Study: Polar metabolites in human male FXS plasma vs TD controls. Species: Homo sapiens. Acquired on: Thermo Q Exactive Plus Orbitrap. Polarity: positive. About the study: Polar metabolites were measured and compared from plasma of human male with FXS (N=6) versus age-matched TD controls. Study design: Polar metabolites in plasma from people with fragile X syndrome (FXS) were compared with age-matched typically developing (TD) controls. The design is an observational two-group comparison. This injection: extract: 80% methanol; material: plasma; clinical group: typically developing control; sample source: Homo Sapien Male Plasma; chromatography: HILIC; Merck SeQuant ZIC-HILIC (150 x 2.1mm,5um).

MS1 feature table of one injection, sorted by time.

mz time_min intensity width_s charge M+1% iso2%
176.037 4.29 6.3e4 19 - - -
335.130 4.29 5.2e4 19 - - -
120.091 4.32 9.0e4 81 - - -
133.076 4.32 8.9e4 46 - - -
339.373 4.32 8.6e4 115 - - -
144.927 4.32 6.5e4 16 - - -
228.134 4.32 5.2e4 30 - - -
209.149 4.32 4.8e4 7 - - -
118.082 4.34 1.3e5 26 - - -
190.097 4.34 9.5e4 132 - - -
212.139 4.34 9.1e4 56 - - -
232.083 4.34 7.7e4 59 - - -
179.092 4.34 6.6e4 69 - - -
108.081 4.34 6.4e4 33 - - -
138.091 4.34 5.3e4 30 - - -
200.092 4.37 1.1e5 30 - - -
212.084 4.37 6.7e4 22 - - -
137.107 4.37 5.9e4 62 - - -
117.066 4.37 5.4e4 16 - - -
156.102 4.37 5.1e4 7 - - -
142.050 4.39 1.1e5 35 - - -
211.144 4.39 6.8e4 16 - - -
208.023 4.39 6.4e4 12 - - -
129.139 4.39 6.0e4 46 - - -
206.103 4.39 6.0e4 14 - - -
165.077 4.39 5.2e4 9 - - -
220.118 4.41 5.1e5 17 - - -
137.059 4.41 1.7e5 199 - - -
168.076 4.41 1.0e5 29 - - -
255.155 4.41 9.1e4 92 - - -
141.121 4.41 8.1e4 73 - - -
258.108 4.41 6.9e4 20 - - -
146.137 4.41 6.8e4 35 - - -
136.067 4.41 5.9e4 17 - - -
132.149 4.41 4.3e4 7 - - -
144.113 4.44 1.1e5 73 - - -
139.106 4.44 9.3e4 81 - - -
416.373 4.44 8.4e4 50 - - -
126.066 4.46 1.3e5 35 - - -
202.108 4.46 1.2e5 27 - - -
193.108 4.46 6.9e4 73 - - -
178.097 4.46 6.9e4 19 - - -
176.070 4.49 4.1e5 11 - - -
130.065 4.49 2.6e5 11 - - -
211.107 4.49 1.3e5 194 - - -
187.144 4.49 1.2e5 80 - - -
141.138 4.49 1.1e5 59 - - -
98.097 4.49 7.8e4 53 - - -
103.087 4.49 7.6e4 43 - - -
181.108 4.49 6.3e4 39 - - -
184.097 4.49 5.7e4 9 - - -
154.990 4.49 5.3e4 19 - - -
219.134 4.49 5.2e4 14 - - -
145.097 4.51 4.7e5 31 - - -
143.154 4.51 4.3e5 22 - - -
209.091 4.51 1.1e5 127 - - -
139.098 4.51 1.0e5 26 - - -
214.143 4.51 1.0e5 26 - - -
194.129 4.51 1.0e5 128 - - -
184.108 4.51 9.8e4 135 - - -
161.071 4.51 8.2e4 122 - - -
199.156 4.51 6.7e4 7 - - -
203.102 4.51 6.4e4 30 - - -
184.181 4.51 6.1e4 13 - - -
238.118 4.51 5.7e4 76 - - -
205.082 4.53 2.3e5 23 - - -
182.129 4.53 1.5e5 105 - - -
192.102 4.53 1.5e5 33 - - -
229.118 4.53 1.2e5 132 - - -
248.169 4.53 1.2e5 46 - - -
210.133 4.53 1.1e5 23 - - -
227.063 4.53 1.1e5 6 - - -
164.067 4.53 1.1e5 63 - - -
200.237 4.53 8.7e4 128 - - -
164.118 4.53 7.2e4 81 - - -
82.066 4.53 6.6e4 62 - - -
188.055 4.56 2.5e5 21 - - -
296.149 4.56 2.3e5 19 - - -
146.117 4.56 2.1e5 33 - - -
124.076 4.56 1.2e5 145 - - -
179.081 4.56 1.1e5 53 - - -
84.045 4.58 1.9e5 47 - - -
156.138 4.58 6.0e4 17 - - -
291.044 4.61 3.1e5 9 - - -
168.113 4.61 1.6e5 106 - - -
159.076 4.61 1.5e5 66 - - -
189.113 4.61 9.1e4 99 - - -
149.082 4.61 8.6e4 79 - - -
325.153 4.63 3.8e5 26 - - -
258.170 4.63 3.4e5 17 - - -
155.092 4.63 2.6e5 14 - - -
158.030 4.63 2.2e5 11 - - -
102.055 4.63 2.1e5 11 - - -
127.098 4.63 1.6e5 16 - - -
113.476 4.63 1.2e5 14 - - -
114.661 4.63 1.0e5 10 - - -
228.122 4.65 5.0e5 14 - - -
281.127 4.65 3.5e5 23 - - -
99.043 4.65 1.0e5 14 - - -
86.072 4.68 4.0e5 17 - - -
